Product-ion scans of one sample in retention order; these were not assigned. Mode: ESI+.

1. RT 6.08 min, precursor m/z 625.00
84.960	1037
114.092	2968
201.047	1000
207.104	805
222.128	4621
223.133	958
236.144	2043
240.175	952
244.207	1065
252.175	1897
254.192	2461
256.207	1847
258.222	995
266.193	819
279.094	908
389.252	9569
390.254	1692
479.191	1315
508.286	854
576.386	1282
601.190	9999
602.194	2724

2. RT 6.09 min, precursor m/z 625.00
84.960	1235
114.092	3833
207.105	1118
210.148	1005
222.128	7275
223.132	1420
236.144	2458
240.176	1138
244.206	1234
252.176	2544
254.191	2018
256.207	2077
258.222	1380
266.193	999
279.094	1113
389.252	9999
390.256	1848
479.190	1714
563.305	1030
576.387	1446
601.191	3852
602.194	1078

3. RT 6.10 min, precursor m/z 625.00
84.960	1600
114.092	4614
201.048	1291
207.105	1969
222.129	9999
223.133	2043
236.145	2298
240.175	1467
244.207	1660
252.176	3003
254.191	1961
256.207	2644
258.222	1526
279.094	1294
389.252	9569
390.255	1866
441.210	2844
479.191	1578
519.279	1196
563.305	1327
576.386	1800
601.191	1404

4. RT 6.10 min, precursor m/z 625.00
84.960	5458
100.112	1948
114.092	6728
207.105	1557
210.150	1495
222.129	9999
223.134	1880
236.145	1642
240.175	1712
244.206	1710
252.176	2710
254.192	2134
256.207	2934
258.222	1897
266.194	1703
279.095	1852
330.219	2610
387.238	1402
389.252	7948
441.211	5659
576.388	2093
619.441	2394

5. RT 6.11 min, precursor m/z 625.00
84.960	2932
114.091	8529
201.048	2436
210.149	2209
222.129	9999
240.176	2563
244.206	2551
252.175	4030
254.191	3410
256.207	4292
258.222	2634
266.192	2328
279.095	2531
330.219	6650
387.236	2663
389.252	9374
416.318	2369
433.278	2198
441.210	9823
576.386	2788
619.442	7406
620.444	2510

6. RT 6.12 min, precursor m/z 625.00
84.960	3247
114.092	9247
222.129	5761
240.175	3435
248.141	3166
252.175	4907
254.192	3552
256.207	4126
258.223	2988
266.192	2888
279.094	2903
330.218	9355
387.236	3149
389.251	6586
416.317	3310
441.210	7861
453.211	2859
506.358	2954
576.386	3359
607.331	3462
619.441	9999
620.443	3313

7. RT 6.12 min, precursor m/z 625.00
84.960	3032
114.092	9999
201.048	2624
240.175	3547
252.175	5551
254.190	4511
256.206	4497
258.223	2881
279.093	3051
330.219	8871
387.235	3232
389.250	4697
416.317	3320
433.277	2925
441.210	4379
453.211	3110
506.357	7377
530.299	3803
576.387	2990
607.330	5390
619.441	9159
620.444	3015

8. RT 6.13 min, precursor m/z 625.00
84.960	2536
114.092	7480
201.048	2230
240.176	2807
252.176	4694
254.191	3923
256.206	3413
258.222	2480
279.094	2224
330.219	4494
387.235	2812
389.251	2727
433.277	2771
441.210	2236
453.211	2261
506.357	9999
507.361	2702
530.298	4694
563.303	3071
576.387	2846
607.330	4941
619.441	4982

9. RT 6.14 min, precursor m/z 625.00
84.960	2384
114.092	6313
240.175	2467
252.176	4133
254.191	3984
256.206	2988
258.222	2272
266.192	1759
279.094	1950
303.154	3310
313.228	1843
387.235	2551
389.252	1853
433.277	2590
506.357	9999
507.359	2571
530.298	4865
530.800	2391
563.305	3108
576.388	2666
607.331	3562
619.440	2033

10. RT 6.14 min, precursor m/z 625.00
84.960	3017
114.092	8964
221.075	3513
234.127	2575
240.175	3581
252.175	4870
254.191	6279
256.206	4052
258.222	3198
279.093	2384
303.153	9950
387.236	4069
389.251	2403
433.277	3896
506.357	9999
507.360	2539
530.299	5922
530.800	2817
563.305	3427
576.386	3288
607.330	3869
619.441	2888

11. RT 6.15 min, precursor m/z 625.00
84.960	1914
114.092	5205
189.025	2339
201.047	1622
206.051	1753
221.075	3391
234.129	2148
240.176	2262
252.175	2749
254.191	3530
256.207	2290
258.222	2033
279.095	1621
303.153	9999
304.156	1965
387.235	2106
433.278	2600
506.357	3139
530.297	2190
576.386	1953
607.330	2512
619.440	2988

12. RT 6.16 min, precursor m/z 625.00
84.960	1653
114.092	4873
189.025	2363
201.047	1546
206.052	1680
210.149	1189
221.076	3571
234.128	1677
240.175	2044
252.176	2468
254.191	3027
256.206	1861
258.223	1885
279.094	1600
303.154	9999
304.157	1849
387.236	1958
433.278	2362
576.385	1350
607.331	2561
619.441	5556
620.446	1816

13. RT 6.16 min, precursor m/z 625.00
84.961	2016
114.092	5893
189.025	2132
201.048	1925
206.052	1627
221.075	3186
234.129	1468
240.175	2293
252.176	2585
254.192	3589
256.206	2020
258.222	2057
266.192	1672
279.094	1848
303.154	9999
304.157	1805
387.235	2258
427.268	1616
433.277	2966
607.332	2771
619.441	9994
620.445	3288

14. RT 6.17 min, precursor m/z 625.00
84.960	1936
100.112	1263
114.092	5419
201.047	1643
210.149	1313
221.075	1521
240.176	1698
252.175	2046
254.191	3069
256.206	2025
258.222	2202
266.193	1892
270.223	1218
279.094	1577
303.154	4924
387.237	1665
427.266	1222
433.278	3059
603.431	1210
607.330	2115
619.441	9999
620.444	3354

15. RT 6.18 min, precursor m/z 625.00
84.960	2834
100.112	1627
114.092	7211
201.047	1957
210.148	1675
240.175	1830
252.176	2502
254.192	4453
256.206	2580
258.222	3286
266.193	2744
268.210	1623
270.222	1628
279.095	2359
303.154	2553
387.235	1800
427.268	1542
433.278	4087
603.433	1714
607.330	2685
619.441	9999
620.444	3281

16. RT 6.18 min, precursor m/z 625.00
84.960	3816
100.112	2258
114.092	9999
201.047	2929
210.149	2328
240.177	3054
242.192	2185
252.176	3984
254.191	6850
256.207	3410
258.222	5439
266.193	4323
268.210	2323
270.223	2646
279.095	3447
329.137	4272
387.236	2335
433.279	5995
461.142	2438
607.329	4904
619.441	8612
620.445	2951

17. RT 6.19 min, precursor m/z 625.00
84.960	3542
91.054	2182
100.113	2302
114.092	8598
201.047	2754
240.175	2229
252.176	3630
254.191	5707
256.206	3205
258.222	4836
265.107	2488
266.192	4072
270.221	2412
279.095	3115
281.114	2265
329.137	9999
385.199	2392
433.278	4763
461.142	3647
552.312	2566
607.329	3803
619.439	3469

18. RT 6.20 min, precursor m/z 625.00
84.960	1874
91.055	1644
114.092	4492
128.063	1323
201.047	1291
252.175	2291
254.191	2676
256.206	1716
258.222	2290
265.107	1673
266.192	2301
270.222	1278
279.094	1466
281.115	1947
329.137	9999
330.139	1770
381.133	1178
385.199	1207
433.277	2383
461.143	2793
552.312	2193
607.332	1367

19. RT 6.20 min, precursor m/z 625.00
84.960	891
91.055	1337
114.092	2614
128.063	885
155.085	871
201.047	867
236.144	1028
252.175	1457
254.191	1686
256.207	992
258.222	1274
265.108	1203
266.192	1511
270.222	873
281.115	1126
329.137	9999
330.140	1795
381.132	1242
433.278	1357
461.143	1908
552.312	1588
563.304	862

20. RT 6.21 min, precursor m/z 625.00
84.960	850
91.055	1138
114.092	1947
128.063	836
155.086	787
236.144	989
252.176	1146
254.191	1236
256.206	746
258.222	983
265.108	998
266.192	1081
270.222	867
279.094	674
281.116	680
329.136	9999
330.140	1622
381.132	1190
433.278	932
461.142	1506
552.313	1315
563.305	799

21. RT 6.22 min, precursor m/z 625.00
84.960	776
91.054	991
105.034	738
114.092	1980
128.062	759
155.086	740
201.048	709
236.143	745
252.176	952
254.192	1228
256.206	632
258.222	982
265.108	801
266.192	1033
270.222	1093
279.094	658
329.137	9999
330.141	1778
381.132	1337
433.278	838
461.143	1462
552.311	627

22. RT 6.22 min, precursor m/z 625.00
84.960	810
91.055	969
114.092	2298
128.062	773
201.048	816
252.176	922
254.191	1623
256.206	784
258.222	1052
265.109	668
266.192	1193
270.222	1570
279.092	876
329.137	9999
330.140	1783
381.131	1022
433.277	886
461.142	1527
477.304	735
513.271	824
607.330	747
619.439	1037

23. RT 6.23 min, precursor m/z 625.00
84.960	1093
91.055	882
114.092	2802
201.048	890
238.159	992
252.175	1174
254.191	2264
256.206	990
258.222	1360
266.193	1612
270.222	2418
279.092	1273
329.137	9999
330.140	1763
381.132	803
433.278	926
461.142	1933
477.305	1097
513.272	1013
607.330	837
619.441	2605
620.444	819

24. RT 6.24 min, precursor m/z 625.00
84.960	1869
114.092	4477
201.048	1780
238.160	3806
240.175	1354
252.175	1625
254.191	3764
256.207	1669
258.222	2435
265.109	1222
266.194	2629
270.222	3957
279.091	2003
329.136	9999
330.140	1739
433.277	1202
461.143	3444
477.304	1727
513.276	1545
607.332	1322
619.441	5385
620.445	1658

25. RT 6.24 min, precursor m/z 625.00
84.960	3325
114.092	7748
201.047	2763
222.128	3593
238.160	9999
239.164	2391
240.175	2284
252.175	3310
254.191	5454
256.206	2485
258.223	4104
262.108	3737
265.108	2629
266.192	3945
270.222	5273
279.092	3183
329.137	6889
461.143	6767
477.303	3518
563.305	2279
607.329	3303
619.440	8075

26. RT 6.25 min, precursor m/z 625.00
84.960	3359
114.092	7782
149.024	3559
201.047	2844
207.066	2851
222.128	6752
238.159	9999
240.175	2408
252.175	3391
254.191	4699
258.222	4238
262.108	8715
265.107	3686
266.193	4201
270.223	4274
279.094	3210
329.135	2406
461.142	7450
477.304	3420
563.304	2553
607.329	5561
619.440	4897

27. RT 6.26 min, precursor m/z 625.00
84.960	2600
114.092	6269
149.024	3347
152.107	2213
201.048	2744
207.065	2237
222.128	7670
223.134	1816
238.159	6552
252.176	3337
254.191	4480
256.206	1949
258.222	3300
262.108	9999
265.108	3911
266.194	3540
270.222	3027
279.094	2566
461.142	6908
477.304	2964
563.304	2119
607.330	5200

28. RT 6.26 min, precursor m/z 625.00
84.960	2629
114.091	5698
124.113	2420
149.024	3181
152.107	6279
201.048	2242
207.066	2367
222.128	8964
238.159	4365
252.176	3552
254.191	5908
258.222	3535
262.108	9999
265.107	3493
266.192	3039
270.222	2793
279.094	2519
292.190	3249
461.142	6020
477.304	2983
574.323	2368
607.330	4394

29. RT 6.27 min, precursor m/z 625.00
84.960	2707
100.113	2247
114.092	5771
124.113	4355
149.024	2500
152.107	9999
222.128	7865
238.159	3525
252.178	4094
254.191	7099
258.223	3813
262.108	5737
265.108	2595
266.193	3735
268.208	2622
270.222	2732
292.189	5483
461.142	4279
477.305	3025
485.179	5468
574.324	2812
607.331	2859

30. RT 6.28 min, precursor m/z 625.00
84.960	2247
100.112	2304
114.092	5000
124.112	3916
152.107	9999
222.128	5185
238.159	3733
252.177	3842
254.191	7099
258.222	3689
262.109	2422
266.193	3618
268.207	2863
270.222	2568
292.189	5463
329.136	2138
437.218	2175
461.142	2929
477.303	2898
485.179	9262
486.181	2131
571.179	2956

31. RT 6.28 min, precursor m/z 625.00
84.960	1734
114.092	4296
124.112	2229
152.107	5893
201.047	1543
222.128	3479
238.160	2749
252.176	2539
254.191	5351
258.222	2717
266.192	2805
268.208	2612
270.223	2258
281.115	2614
292.189	2861
329.137	2104
437.217	1842
461.143	1627
477.303	2317
485.179	9999
486.183	2459
571.179	3237

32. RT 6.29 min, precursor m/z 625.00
84.960	2007
114.092	4370
149.024	1413
152.108	3369
201.048	1489
222.128	2973
238.159	1914
252.175	1844
254.191	4946
258.222	2893
266.192	2978
268.207	2890
270.222	2247
279.094	1916
281.115	2827
292.189	1665
329.137	2140
461.144	1426
477.303	2607
485.178	9999
486.182	2164
571.180	3510

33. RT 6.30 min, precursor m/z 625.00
84.960	3252
100.113	1983
114.092	6938
149.023	2042
201.047	2331
222.128	5200
252.175	2668
254.191	6552
258.222	5341
261.110	3054
266.193	5029
268.208	6357
270.222	4104
279.093	2656
281.116	3628
329.137	2040
369.228	2082
461.142	2085
477.304	3818
485.179	9999
486.183	2168
571.179	4084

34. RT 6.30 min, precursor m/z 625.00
84.960	3442
114.092	7358
149.024	2314
201.048	3232
207.067	2452
222.128	5810
236.144	3198
242.191	2251
252.174	2391
254.191	5771
258.222	6357
261.111	3288
266.192	5322
268.207	9999
270.222	5205
279.094	3481
341.237	3130
369.228	5063
477.304	4648
485.179	4304
521.330	2132
571.179	2717

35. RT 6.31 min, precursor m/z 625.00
84.960	3896
114.092	8681
149.024	2585
201.047	3300
222.128	5429
236.144	5600
242.192	2381
252.176	3220
254.191	6933
258.222	8085
261.112	3220
266.192	6152
268.207	9999
270.222	6181
279.094	3525
341.236	4006
369.229	7040
418.330	4506
477.304	4633
521.330	3195
547.381	2435
607.329	3183

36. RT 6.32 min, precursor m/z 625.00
84.960	3718
114.092	7997
201.048	3222
207.066	2108
222.129	3921
236.144	6059
252.176	3137
254.191	7787
258.222	9999
266.192	6191
268.207	6703
270.222	5361
279.094	3427
341.237	3552
353.230	2741
369.228	5341
418.332	7641
477.304	4653
521.331	3554
547.381	2871
603.924	2347
607.331	3894

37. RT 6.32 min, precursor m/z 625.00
84.960	3142
100.113	2250
114.092	6825
201.047	2551
236.144	5336
252.175	3286
254.191	8505
258.223	9999
266.193	6244
268.208	3510
270.222	5151
279.094	3237
341.238	2420
353.230	4768
369.228	3159
380.185	3427
418.332	6225
477.304	3874
521.329	3017
547.384	2433
603.926	2484
607.331	3991

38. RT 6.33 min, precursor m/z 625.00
84.960	3371
114.092	7040
201.048	3574
236.144	3425
252.176	4170
254.191	8993
258.222	9999
266.193	6811
268.209	2739
270.222	5268
279.093	3069
353.229	6991
380.183	6254
416.316	3066
418.331	3559
477.304	3325
493.168	2519
521.329	3576
557.293	3276
596.335	2497
603.924	3322
607.330	3606

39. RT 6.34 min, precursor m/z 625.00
84.960	3408
114.092	7021
149.024	6537
201.048	3100
207.066	3181
252.176	5366
254.191	8178
258.222	8739
265.108	2910
266.192	7231
270.222	5312
279.095	3239
353.230	7109
380.184	9999
416.317	3811
477.304	2739
493.170	4152
521.329	3532
557.294	3349
603.924	3496
604.427	2693
607.330	3191

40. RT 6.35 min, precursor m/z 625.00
84.960	1710
114.092	3618
121.029	3862
149.024	9999
201.046	1504
207.066	3779
252.175	3342
254.191	3862
258.222	3625
265.108	2097
266.192	4069
268.209	1529
270.222	2978
279.093	1542
353.230	2639
380.184	6122
395.074	4074
416.315	1695
439.231	1719
493.169	3730
521.330	1815
603.925	2068

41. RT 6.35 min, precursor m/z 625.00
114.092	1482
121.029	3562
149.024	9999
151.032	870
204.981	1016
207.066	3008
252.175	1648
254.191	1515
258.222	1439
265.109	1167
266.192	1629
270.221	1269
279.094	793
380.183	2178
395.074	7216
396.077	1318
411.040	984
417.056	1306
439.233	1038
493.168	2023
521.330	910
603.926	997

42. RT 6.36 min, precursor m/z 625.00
114.092	1205
121.029	3713
149.024	9999
150.027	825
151.033	1929
204.982	915
207.066	3037
236.144	732
252.176	1023
254.191	1086
258.223	1041
265.108	774
266.193	1126
270.223	937
380.184	842
395.074	8734
396.078	1658
411.040	945
417.057	1166
439.233	691
493.169	1545
603.925	713

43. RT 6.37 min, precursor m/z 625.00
114.092	964
121.029	3591
149.024	9999
150.027	839
151.033	4177
204.981	954
207.066	3059
222.129	718
233.112	852
236.144	1280
252.176	702
254.191	1211
258.222	953
265.108	693
266.191	898
270.223	913
395.074	9135
396.078	1784
411.040	934
417.057	1255
493.170	1265
603.925	754

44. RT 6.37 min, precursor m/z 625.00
114.092	1546
121.029	3664
149.024	9999
151.033	8324
204.981	1083
207.066	2773
222.128	1772
233.112	1783
236.144	2517
252.176	975
254.191	1885
258.223	1501
266.193	1192
270.222	1366
395.074	7582
396.078	1322
411.040	1037
417.057	1305
493.169	1286
521.330	884
603.926	1090
607.331	863

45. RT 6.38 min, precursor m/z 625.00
114.092	1804
121.029	2182
149.024	6396
151.033	9999
201.047	983
207.066	1831
222.128	3364
233.112	2023
236.144	4079
237.148	939
252.175	1114
254.191	2070
258.222	1730
266.192	1568
268.208	888
270.222	1731
395.074	3125
493.169	1037
521.330	1200
603.924	1202
604.427	954
607.330	1169

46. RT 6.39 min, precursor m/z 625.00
84.960	1462
114.092	2910
149.024	3911
151.033	9999
221.121	1501
222.128	5883
233.112	2302
236.144	8544
237.148	1842
252.176	1709
254.191	3056
258.222	2646
266.192	2309
268.208	1571
270.223	2773
441.211	1559
455.226	2973
493.170	1527
521.330	1529
603.925	1899
604.427	1474
607.331	1813

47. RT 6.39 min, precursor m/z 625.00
84.960	1396
114.092	2617
149.024	1694
151.033	4868
221.121	1848
222.129	4670
236.144	9999
237.147	2030
252.176	1615
254.191	2866
258.222	2494
266.193	2396
270.222	2671
272.238	1376
441.211	4741
455.225	5844
456.230	1344
493.169	2142
521.332	1437
603.925	1953
604.427	1334
607.331	1274

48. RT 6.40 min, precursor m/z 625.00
84.960	1461
114.092	2534
151.033	1968
221.121	1839
222.128	3005
236.144	9999
237.147	1898
252.175	1943
254.191	2817
258.222	2398
265.108	1562
266.194	2243
270.223	2663
272.238	2240
441.210	9936
442.214	1887
455.225	6884
456.229	1374
493.168	3349
521.329	1407
603.924	1692
604.426	1312

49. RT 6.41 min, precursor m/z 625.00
84.960	955
114.092	1784
201.047	955
221.120	1024
222.128	1238
236.144	6205
237.147	1138
252.176	1527
254.192	1811
258.223	1695
265.108	1323
266.193	1422
270.222	1858
272.238	2174
441.210	9999
442.213	2048
455.227	4052
456.229	820
493.169	3198
521.331	1023
603.925	1154
604.425	813

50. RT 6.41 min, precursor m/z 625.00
84.960	923
114.092	1930
201.047	856
221.121	790
222.128	818
236.144	4760
237.148	925
252.175	1460
254.191	1736
258.222	1769
265.108	1445
266.193	1642
270.222	1859
272.238	2954
279.095	1075
441.210	9999
442.214	1987
455.226	2303
493.169	3564
521.329	1001
565.357	823
603.924	1205

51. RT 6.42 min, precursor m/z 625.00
84.960	1471
114.092	2683
201.047	1315
207.067	1095
236.144	5258
252.175	1748
254.192	2478
258.222	2759
265.108	2086
266.192	2556
270.222	2893
272.238	4419
279.094	1352
441.210	9999
442.214	1982
455.227	1343
493.169	5063
497.143	1031
521.329	1676
565.356	1337
603.925	1737
604.425	1280

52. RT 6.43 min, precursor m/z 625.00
84.960	3745
114.092	6108
149.025	2262
201.047	3200
207.066	2472
236.144	6918
252.176	2912
254.191	5571
258.223	6181
265.109	4572
266.192	6830
268.209	1926
270.223	6469
272.238	8212
279.095	3313
441.210	9999
493.169	8612
497.143	2856
521.329	3437
565.356	3020
603.925	4111
604.427	2834

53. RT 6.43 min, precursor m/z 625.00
84.960	4653
114.092	7968
149.025	2873
201.048	4711
236.144	5219
252.176	4043
254.192	7421
258.222	8310
265.109	4609
266.192	9999
268.207	3464
270.222	7831
272.238	7787
279.094	4118
441.210	4790
493.168	7260
497.143	3364
521.331	4614
565.357	4309
601.319	4719
603.925	5331
604.426	3842

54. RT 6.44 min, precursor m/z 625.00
84.960	4707
114.092	7782
149.026	3025
201.046	3706
236.144	3064
240.175	3039
252.175	3559
254.191	7089
258.222	7851
265.110	3652
266.193	9999
268.208	3940
270.222	7841
272.238	4555
279.094	4060
493.170	4575
521.331	4465
547.381	2585
565.357	4646
601.320	6093
603.924	5478
604.426	4184

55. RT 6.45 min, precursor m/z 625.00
84.960	5488
114.092	8280
116.050	3178
149.025	3786
201.047	4970
207.067	2583
240.176	3874
252.175	4170
254.191	7665
258.222	9032
266.192	9999
268.207	4096
270.222	8588
272.238	3813
279.094	4707
493.169	4011
521.330	4760
547.382	2744
565.356	5112
601.320	5053
603.925	5947
604.425	4260

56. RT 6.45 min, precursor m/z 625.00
84.960	5229
114.092	9115
116.051	3816
149.025	3889
201.047	4653
240.175	3647
252.175	4724
254.191	7558
258.223	9999
265.109	3042
266.193	9784
268.207	5790
270.222	9940
272.237	3274
279.094	5141
448.223	3025
493.168	4377
521.332	4636
565.357	4873
601.319	3027
603.925	5673
604.426	3964

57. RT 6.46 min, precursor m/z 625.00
84.960	5273
114.091	8461
116.050	3305
149.025	4770
182.118	5239
201.046	4482
236.143	3449
252.175	4834
254.191	8964
258.222	9530
266.193	9633
268.207	6713
270.222	9999
272.238	3510
279.095	5351
280.208	3103
303.205	5283
493.169	4997
521.331	4067
565.356	5253
603.925	5414
604.425	3742

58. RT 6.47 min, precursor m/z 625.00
84.960	5141
100.039	4641
114.092	8085
116.050	3347
149.025	4262
182.118	8822
201.047	4450
207.066	3093
252.175	4087
254.191	9999
258.222	8896
266.192	9008
268.207	6845
270.222	9267
272.237	3225
279.094	5229
303.204	8212
493.168	4604
565.356	4699
571.179	4143
603.924	4692
604.425	3603

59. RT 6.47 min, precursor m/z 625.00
84.960	4604
100.039	4384
114.091	6943
116.050	3066
149.024	3752
182.118	8617
201.047	3691
250.159	2903
252.176	3542
254.191	9999
258.222	8529
266.192	8393
268.207	6723
270.222	9530
272.237	2995
279.095	4421
303.205	8803
329.138	3623
493.169	4370
565.357	4233
571.179	7055
603.924	4140

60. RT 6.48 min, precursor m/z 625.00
84.960	4726
100.040	2995
114.092	6894
149.025	3405
182.118	6088
201.048	4165
234.129	4531
250.159	2898
252.176	2990
254.191	9999
258.223	8017
266.192	8407
268.208	5605
270.222	9433
272.238	3374
279.095	4182
303.205	6074
329.137	9945
455.227	4541
565.357	3933
571.180	8705
603.924	3618

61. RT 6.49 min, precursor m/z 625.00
84.960	2095
91.055	1645
114.092	3632
116.051	1742
149.025	1730
201.047	1980
207.066	1606
234.128	2724
254.191	5048
258.222	3813
266.193	4414
268.208	2588
270.222	4870
272.238	1825
279.096	2359
329.137	9999
330.140	1650
455.226	8163
456.229	1611
565.357	1814
571.179	3762
603.925	1678

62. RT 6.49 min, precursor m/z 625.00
84.960	1340
91.055	1205
105.034	1267
114.092	2033
128.063	1141
149.025	1466
201.048	1179
207.066	1160
234.129	1734
254.191	2983
258.223	2372
266.192	2727
268.207	1442
270.222	2863
272.238	1180
279.095	1169
329.137	9999
330.141	1687
455.226	9740
456.229	2119
461.143	1208
571.181	1272

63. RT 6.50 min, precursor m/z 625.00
84.960	976
91.055	1179
105.034	1315
114.092	1576
128.063	1080
149.024	1559
155.086	1018
207.066	1111
234.129	1027
254.191	2370
258.222	1861
265.108	1255
266.192	1938
270.223	2197
272.238	1064
279.095	1115
313.106	981
329.137	9999
330.140	1730
455.226	9389
456.229	2001
461.142	1543

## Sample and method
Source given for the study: cover crops
Method: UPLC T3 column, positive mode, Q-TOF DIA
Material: root exudate
Setting: hydroponic
Title: CoverCrop RootExudates LCMS/MS DIA
